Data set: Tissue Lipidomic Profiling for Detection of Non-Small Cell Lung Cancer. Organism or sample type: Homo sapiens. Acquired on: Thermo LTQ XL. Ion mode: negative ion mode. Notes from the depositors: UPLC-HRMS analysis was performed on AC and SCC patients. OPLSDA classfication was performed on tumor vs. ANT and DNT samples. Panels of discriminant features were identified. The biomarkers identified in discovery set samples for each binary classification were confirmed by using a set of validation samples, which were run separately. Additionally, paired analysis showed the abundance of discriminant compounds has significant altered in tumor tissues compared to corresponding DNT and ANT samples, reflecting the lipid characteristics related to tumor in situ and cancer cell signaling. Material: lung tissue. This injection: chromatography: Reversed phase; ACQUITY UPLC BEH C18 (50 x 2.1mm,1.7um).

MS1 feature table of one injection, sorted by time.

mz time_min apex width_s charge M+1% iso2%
582.510 6.51 2.9e5 10 - - -
1063.621 6.51 2.8e5 8 1 51 -
326.081 6.51 1.4e5 73 - - -
130.040 6.51 1.4e5 44 - - -
815.507 6.51 1.3e5 17 - - -
833.517 6.51 1.2e5 27 - - -
928.594 6.55 4.8e5 6 - - -
1088.631 6.55 2.2e5 6 - - -
878.553 6.55 1.5e5 10 - - -
141.020 6.55 1.1e5 25 - - -
186.630 6.55 9.3e4 8 - - -
145.050 6.55 8.8e4 33 - - -
140.024 6.55 8.5e4 48 - - -
594.511 6.58 6.7e5 10 1 30 -
697.504 6.58 1.6e5 13 - - -
202.634 6.58 1.0e5 12 - - -
111.007 6.62 6.1e5 25 - - -
186.881 6.62 1.4e5 14 - - -
615.496 6.62 9.8e4 8 - - -
116.034 6.62 7.9e4 27 - - -
187.941 6.65 5.5e5 50 - - -
598.506 6.65 4.0e5 10 1 41 -
921.536 6.65 3.0e5 10 - - -
896.591 6.65 1.9e5 8 - - -
782.497 6.65 1.9e5 12 1 43 -
666.493 6.65 1.6e5 8 - - -
147.029 6.65 1.3e5 25 - - -
1056.626 6.65 1.2e5 8 - - -
925.399 6.65 1.1e5 8 - - -
588.476 6.65 1.1e5 10 - - -
1089.636 6.69 9.7e5 14 1 66 21
884.567 6.69 4.9e5 12 - - -
736.551 6.69 4.8e5 10 1 48 -
832.513 6.69 1.7e5 29 - - -
197.066 6.69 1.1e5 36 - - -
861.480 6.69 9.0e4 12 - - -
381.085 6.72 8.9e5 19 1 15 -
760.551 6.72 8.3e5 12 1 39 -
380.088 6.72 2.1e5 36 - - -
866.593 6.72 1.7e5 8 - - -
794.536 6.72 1.6e5 19 1 43 -
171.019 6.72 1.2e5 81 - - -
109.039 6.72 9.8e4 75 - - -
209.066 6.72 9.0e4 23 - - -
922.604 6.75 4.5e5 10 1 50 21
1115.652 6.75 4.2e5 12 1 59 27
808.512 6.75 3.3e5 23 - - -
631.543 6.75 3.2e5 8 1 21 -
1082.641 6.75 2.5e5 10 1 66 -
734.514 6.75 2.0e5 15 - - -
910.583 6.75 1.9e5 12 1 56 -
351.074 6.75 1.3e5 36 - - -
861.638 6.75 1.2e5 10 - - -
250.145 6.75 9.2e4 83 - - -
979.614 6.75 7.9e4 8 - - -
955.615 6.79 5.5e5 12 1 66 17
824.547 6.79 5.2e5 21 1 50 -
871.656 6.79 1.1e5 10 - - -
785.499 6.79 1.1e5 10 - - -
818.536 6.79 8.5e4 12 - - -
808.551 6.79 8.4e4 19 - - -
851.630 6.79 8.2e4 8 - - -
137.035 6.79 8.0e4 21 - - -
763.570 6.83 5.0e5 21 1 16 -
880.570 6.83 2.9e5 11 1 50 -
835.512 6.83 2.4e5 11 - - -
871.572 6.83 1.8e5 23 1 53 -
232.988 6.83 1.5e5 73 - - -
746.582 6.83 1.3e5 11 - - -
854.556 6.83 1.2e5 15 - - -
752.561 6.83 1.0e5 13 - - -
753.563 6.83 1.0e5 6 - - -
691.493 6.83 1.0e5 11 - - -
298.004 6.83 9.3e4 11 - - -
129.018 6.86 6.3e5 80 - - -
236.105 6.86 9.7e4 38 - - -
163.025 6.86 9.2e4 21 - - -
864.614 6.89 5.6e5 11 1 61 11
906.585 6.89 2.8e5 8 - - -
752.525 6.89 1.1e5 15 1 63 -
778.539 6.89 9.7e4 17 - - -
787.458 6.89 8.6e4 19 - - -
767.546 6.93 4.6e5 13 1 34 -
814.549 6.93 2.7e5 36 - - -
193.023 6.93 2.3e5 46 - - -
278.093 6.93 1.9e5 19 - - -
224.803 6.93 1.9e5 23 - - -
809.516 6.93 1.5e5 21 - - -
791.596 6.93 1.3e5 8 - - -
532.926 6.93 1.2e5 52 - - -
792.597 6.93 1.1e5 8 - - -
323.079 6.93 1.0e5 19 - - -
762.567 6.97 8.8e5 21 - - -
279.089 6.97 6.7e5 25 1 12 -
377.086 6.97 5.8e5 13 - - -
404.105 6.97 5.2e5 13 1 10 -
717.509 6.97 4.0e5 13 1 42 -
379.083 6.97 2.1e5 13 - - -
1128.647 6.97 1.5e5 15 1 76 -
296.068 6.97 1.3e5 25 - - -
